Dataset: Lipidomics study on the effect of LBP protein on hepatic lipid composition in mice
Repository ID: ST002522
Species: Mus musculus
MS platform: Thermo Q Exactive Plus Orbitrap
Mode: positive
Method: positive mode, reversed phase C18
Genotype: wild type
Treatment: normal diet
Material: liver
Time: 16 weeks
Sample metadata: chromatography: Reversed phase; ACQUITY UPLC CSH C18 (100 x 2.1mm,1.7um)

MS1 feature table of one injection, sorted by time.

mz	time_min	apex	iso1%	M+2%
871.741	16.63	2.8e5	-	-
371.317	16.63	7.3e4	-	-
886.792	16.65	1.2e6	56	-
865.729	16.65	1.1e6	62	-
891.745	16.65	5.3e5	64	-
239.226	16.65	1.5e5	-	-
873.736	16.65	1.5e5	-	-
225.210	16.65	7.7e4	-	-
885.792	16.67	6.4e5	-	-
955.776	16.67	5.8e5	62	37
831.735	16.67	1.5e5	-	-
373.312	16.67	8.1e4	-	-
919.719	16.70	1.2e6	56	22
883.776	16.70	5.6e5	-	-
945.735	16.70	5.5e5	57	51
953.836	16.70	5.1e5	52	34
982.883	16.70	3.6e5	-	-
295.958	16.70	2.5e5	-	-
940.815	16.70	2.5e5	-	-
573.902	16.70	1.8e5	-	-
994.883	16.70	1.8e5	-	-
1008.899	16.70	1.7e5	-	-
275.119	16.70	1.5e5	-	-
760.867	16.70	1.2e5	-	-
658.514	16.70	8.2e4	-	-
399.349	16.70	8.0e4	-	-
468.392	16.72	1.7e5	-	-
317.146	16.72	1.6e5	-	-
936.900	16.72	1.3e5	72	-
452.397	16.72	1.2e5	-	-
267.197	16.74	6.7e5	-	-
299.259	16.74	5.3e5	-	-
392.289	16.74	2.9e5	-	-
309.244	16.74	2.2e5	-	-
205.692	16.77	1.2e6	-	-
205.937	16.77	1.1e6	-	-
235.207	16.77	3.7e5	-	-
283.192	16.77	3.0e5	-	-
358.369	16.77	2.1e5	-	-
577.521	16.79	1.5e6	45	-
518.408	16.79	6.3e5	-	-
281.249	16.79	5.4e5	-	-
504.391	16.79	4.9e5	-	-
354.338	16.79	3.8e5	-	-
284.296	16.79	3.5e5	-	-
330.265	16.79	3.2e5	-	-
600.524	16.79	3.1e5	-	-
218.945	16.81	1.4e6	-	-
601.522	16.81	1.4e6	-	-
218.700	16.81	1.3e6	-	-
212.196	16.81	1.1e6	-	-
327.254	16.81	1.1e6	-	-
212.441	16.81	1.1e6	-	-
921.733	16.81	1.0e6	61	-
218.951	16.81	8.6e5	-	-
916.834	16.81	8.3e5	-	-
984.899	16.81	7.6e5	70	-
971.887	16.81	6.4e5	-	-
282.280	16.81	6.3e5	-	-
212.447	16.81	4.5e5	-	-
603.536	16.81	4.4e5	-	-
253.217	16.81	4.2e5	-	-
237.222	16.81	3.9e5	-	-
255.233	16.81	3.4e5	-	-
390.322	16.81	3.3e5	-	-
356.289	16.81	3.3e5	-	-
383.319	16.81	3.2e5	-	-
978.843	16.81	3.2e5	-	-
345.265	16.81	3.0e5	-	-
338.343	16.81	2.9e5	-	-
263.202	16.81	2.8e5	-	-
301.545	16.83	1.2e6	-	-
1736.499	16.83	1.1e6	131	-
384.336	16.83	1.0e6	-	-
391.286	16.83	7.9e5	-	-
948.737	16.83	5.6e5	-	-
245.140	16.83	4.3e5	-	-
243.124	16.83	3.5e5	-	-
664.460	16.83	2.6e5	-	-
312.254	16.83	2.6e5	-	-
245.227	16.83	2.5e5	-	-
253.181	16.83	2.1e5	-	-
311.259	16.85	4.9e5	-	-
488.397	16.85	3.3e5	-	-
213.113	16.85	3.3e5	-	-
502.413	16.85	3.0e5	-	-
976.836	16.85	2.5e5	-	-
231.124	16.85	2.2e5	-	-
280.236	16.87	2.2e5	-	-
267.233	16.87	1.7e5	-	-
1574.435	16.90	1.4e6	-	-
774.883	16.90	9.2e5	62	-
342.310	16.90	2.4e5	-	-
296.231	16.90	2.4e5	-	-
288.923	16.90	1.9e5	-	-
887.798	16.90	1.9e5	-	-
239.226	16.90	1.6e5	-	-
344.281	16.90	1.2e5	-	-
223.134	16.90	1.2e5	-	-
302.234	16.90	1.2e5	-	-
274.166	16.90	1.1e5	-	-
221.118	16.90	1.1e5	-	-
530.408	16.90	1.0e5	-	-
300.263	16.90	9.8e4	-	-
220.936	16.90	9.1e4	-	-
952.836	16.92	9.9e5	88	-
957.792	16.92	4.8e5	66	-
764.578	16.92	4.6e5	-	-
365.107	16.92	3.8e5	-	-
526.433	16.92	2.2e5	-	-
516.428	16.92	1.8e5	-	-
996.901	16.92	1.8e5	-	-
269.249	16.92	1.6e5	-	-
290.161	16.92	1.6e5	-	-
519.411	16.92	1.6e5	-	-
241.181	16.92	1.6e5	-	-
237.084	16.92	1.4e5	-	-
460.365	16.92	1.4e5	-	-
225.149	16.92	1.0e5	-	-
263.165	16.92	9.5e4	-	-
213.149	16.92	9.3e4	-	-
768.710	16.92	8.5e4	-	-
296.259	16.92	7.8e4	-	-
893.761	16.94	1.1e6	51	-
831.688	16.94	1.0e6	70	-
537.490	16.94	6.1e5	-	-
857.705	16.94	3.3e5	-	-
397.311	16.94	1.6e5	-	-
288.254	16.94	1.4e5	-	-
239.165	16.94	1.2e5	-	-
373.296	16.94	1.2e5	-	-
328.249	16.94	1.1e5	-	-
239.202	16.94	1.1e5	-	-
283.284	16.94	1.0e5	-	-
404.303	16.94	1.0e5	-	-
294.216	16.94	9.4e4	-	-
297.171	16.94	8.6e4	-	-
310.010	16.94	8.5e4	-	-
914.821	16.97	3.7e5	66	-
413.268	16.97	2.0e5	-	-
362.291	16.97	1.7e5	-	-
345.899	16.97	1.5e5	-	-
385.338	16.97	1.0e5	-	-
232.117	16.97	1.0e5	-	-
906.264	16.97	1.0e5	-	-
500.397	16.97	1.0e5	-	-
249.222	16.97	1.0e5	-	-
982.282	16.97	9.6e4	-	-
446.349	16.97	8.7e4	-	-
885.791	16.99	7.4e5	63	-
331.162	16.99	2.4e5	-	-
369.353	16.99	1.7e5	-	-
244.192	16.99	1.2e5	-	-
343.249	16.99	1.0e5	-	-
207.175	16.99	1.0e5	-	-
270.244	16.99	7.9e4	-	-
750.562	17.01	3.5e5	-	-
317.146	17.01	2.4e5	-	-
765.581	17.01	2.1e5	-	-
259.155	17.01	1.4e5	-	-
474.381	17.01	1.4e5	-	-
432.282	17.01	1.2e5	-	-
279.233	17.04	1.2e6	-	-
1648.454	17.04	1.2e6	110	-
313.238	17.04	3.8e5	-	-
293.212	17.11	1.3e6	-	-
281.248	17.17	4.6e5	-	-
897.717	17.19	9.1e5	-	-
954.850	17.19	6.6e5	67	-
299.259	17.19	5.6e5	-	-
271.228	17.19	5.2e5	-	-
235.206	17.19	4.4e5	-	-
888.691	17.19	3.2e5	-	-
1608.437	17.19	2.5e5	-	-
848.708	17.19	2.4e5	-	-
327.254	17.21	9.5e5	-	-
895.777	17.21	5.5e5	-	-
916.835	17.21	5.4e5	86	-
286.238	17.21	5.2e5	-	-
1702.520	17.21	4.3e5	-	-
1704.526	17.21	3.6e5	-	-
354.337	17.21	3.6e5	-	-
872.772	17.21	3.4e5	-	-
827.714	17.21	3.3e5	-	-
314.269	17.21	3.0e5	-	-
750.560	17.21	2.9e5	-	-
392.289	17.21	2.2e5	-	-
209.694	17.24	1.2e6	-	-
384.335	17.24	8.6e5	-	-
1666.502	17.24	7.9e5	30	-
274.275	17.24	6.9e5	-	-
227.128	17.24	5.6e5	-	-
684.206	17.24	4.1e5	-	-
482.407	17.24	3.3e5	-	-
291.196	17.24	3.1e5	-	-
587.472	17.24	2.9e5	-	-
664.461	17.24	2.8e5	-	-
231.123	17.24	2.6e5	-	-
257.139	17.24	1.9e5	-	-
369.264	17.24	1.8e5	-	-
